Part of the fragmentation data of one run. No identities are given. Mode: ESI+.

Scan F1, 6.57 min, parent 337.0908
104.943:100 174.998:31 184.857:78 277.115:16 279.133:17 308.070:46 309.071:17 335.169:29

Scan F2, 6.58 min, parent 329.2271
104.944:12 184.857:100 185.857:20 186.188:4 186.853:5 327.362:5 329.226:17

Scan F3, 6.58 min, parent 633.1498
149.018:2 167.025:2 177.053:2 184.857:12 223.039:2 224.040:2 225.014:3 226.852:2 251.068:2 285.792:2 286.991:3 300.041:2 302.045:2 302.809:2 329.140:2 329.228:16 330.231:2 346.776:6 347.773:4 349.207:2 355.055:4 356.057:4 357.059:6 358.059:2 373.088:2 446.706:2 631.483:3 633.150:100

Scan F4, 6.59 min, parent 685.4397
122.996:1 184.857:5 266.874:2 284.792:3 346.775:1 519.256:14 520.266:2 685.439:100

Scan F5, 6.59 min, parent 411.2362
104.944:31 122.998:5 184.858:32 185.857:5 193.054:5 197.049:5 221.086:4 223.062:4 329.228:100 330.232:23 331.231:4 353.081:5

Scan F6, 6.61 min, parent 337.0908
104.945:100 184.861:35 251.062:18 253.121:16 256.239:26 308.068:21 335.129:16 335.207:18

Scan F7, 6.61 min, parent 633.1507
122.995:3 162.962:2 184.855:12 185.857:4 223.038:4 225.031:3 266.869:3 283.033:2 284.798:4 284.991:4 286.979:2 299.048:2 301.043:5 329.226:8 346.776:12 347.772:5 356.056:3 357.055:7 361.015:3 431.074:2 437.887:2 460.985:2 631.446:2 631.479:3 633.151:100

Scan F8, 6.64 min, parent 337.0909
71.924:24 104.944:66 172.945:29 184.857:96 186.923:23 186.964:57 221.087:30 256.239:89 308.069:23 335.164:48 335.206:36 337.093:100

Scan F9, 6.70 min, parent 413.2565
82.891:4 104.948:6 132.944:4 166.973:8 170.970:10 182.858:4 184.857:37 188.985:25 255.103:4 301.122:75 302.130:15 329.226:10 411.336:5 413.258:100

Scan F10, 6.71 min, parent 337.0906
104.943:77 184.858:72 186.961:28 219.072:18 308.073:23 335.199:17 337.092:100

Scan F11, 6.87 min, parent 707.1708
104.945:1 184.858:7 185.856:2 186.963:2 197.050:1 265.114:1 269.844:1 284.796:4 285.792:2 299.045:2 342.767:1 346.775:4 355.057:1 357.064:4 359.021:1 360.019:2 361.012:3 446.710:3 495.264:3 551.324:5 552.327:2 607.381:5 608.399:2 663.453:4 707.170:100

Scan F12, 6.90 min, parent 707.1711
122.996:4 184.858:16 185.854:3 228.960:2 284.793:10 285.794:2 346.772:5 357.058:5 358.048:3 446.711:5 447.700:3 495.260:8 496.262:4 551.327:10 552.334:6 607.387:5 608.398:6 663.458:8 664.459:4 705.371:2 707.173:100

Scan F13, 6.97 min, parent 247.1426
65.974:5 104.945:8 107.918:4 124.043:100 125.045:5 148.048:18 166.975:7 184.857:17

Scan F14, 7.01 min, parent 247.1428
80.893:7 82.894:5 104.943:11 107.013:6 124.043:100 125.047:5 148.048:22 149.045:5 165.077:6 184.855:12

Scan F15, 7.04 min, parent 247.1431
80.891:7 82.889:6 83.005:6 104.947:6 107.012:12 107.919:5 124.043:100 125.043:5 148.049:17 165.081:7 184.856:21

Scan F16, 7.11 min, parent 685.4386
184.857:2 284.792:1 346.774:1 424.756:1 446.704:1 519.215:1 519.257:4 520.259:1 521.262:1 685.438:100

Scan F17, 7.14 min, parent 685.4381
104.943:1 174.998:1 184.857:2 186.965:1 195.066:1 242.822:1 266.869:1 284.792:1 346.772:1 446.707:1 519.257:6 520.263:2 647.374:1 683.445:1 685.438:100

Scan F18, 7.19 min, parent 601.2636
184.856:16 519.258:100 520.260:32 521.266:7

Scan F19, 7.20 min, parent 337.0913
71.924:21 104.944:100 171.062:15 175.002:23 184.856:48 186.964:12 277.120:10 308.074:32 335.168:17 335.201:17

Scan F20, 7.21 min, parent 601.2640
104.945:4 184.857:14 519.257:100 520.262:21 521.263:5

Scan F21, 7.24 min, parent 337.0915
80.896:17 104.944:100 105.948:17 162.870:17 171.064:17 172.944:41 175.001:47 184.856:77 185.861:23 193.051:32 249.122:17 279.097:18 308.072:34 335.165:41

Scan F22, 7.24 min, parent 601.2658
184.858:11 186.961:4 519.260:100 520.260:28 521.275:4

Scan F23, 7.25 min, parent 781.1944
184.857:15 186.964:7 228.961:6 266.873:9 284.794:7 341.131:6 346.775:8 424.747:5 519.257:6 587.548:8 781.192:100

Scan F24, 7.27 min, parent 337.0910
104.944:100 175.001:54 176.031:17 184.854:32 186.962:13 277.119:12 279.137:16 308.070:26

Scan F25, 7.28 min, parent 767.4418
104.945:4 184.854:7 266.871:4 519.268:12 520.257:4 587.547:8 685.437:100 686.440:48 687.432:19 688.415:7

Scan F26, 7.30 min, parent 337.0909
104.944:100 173.045:13 175.000:36 176.036:17 184.855:38 186.967:16 247.113:11 277.116:18 308.071:18 335.212:10

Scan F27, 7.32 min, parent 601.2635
184.857:8 284.796:4 519.257:100 520.261:35 599.500:5

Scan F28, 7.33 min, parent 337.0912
80.893:19 104.943:100 111.032:20 172.946:48 175.000:76 176.036:34 179.036:20 184.855:70 186.964:83 254.966:21 279.139:19 308.068:21 335.134:20 335.165:29

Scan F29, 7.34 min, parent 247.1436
80.892:8 83.004:9 104.944:7 107.011:5 124.043:100 125.043:14 148.048:26 162.870:5 165.079:11 166.970:8 184.858:23 185.862:6

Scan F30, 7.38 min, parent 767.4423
102.080:5 186.964:6 519.257:11 520.263:6 685.437:100 686.441:50 687.452:12

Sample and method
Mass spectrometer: impact HD
Run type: pooled QC
Dataset: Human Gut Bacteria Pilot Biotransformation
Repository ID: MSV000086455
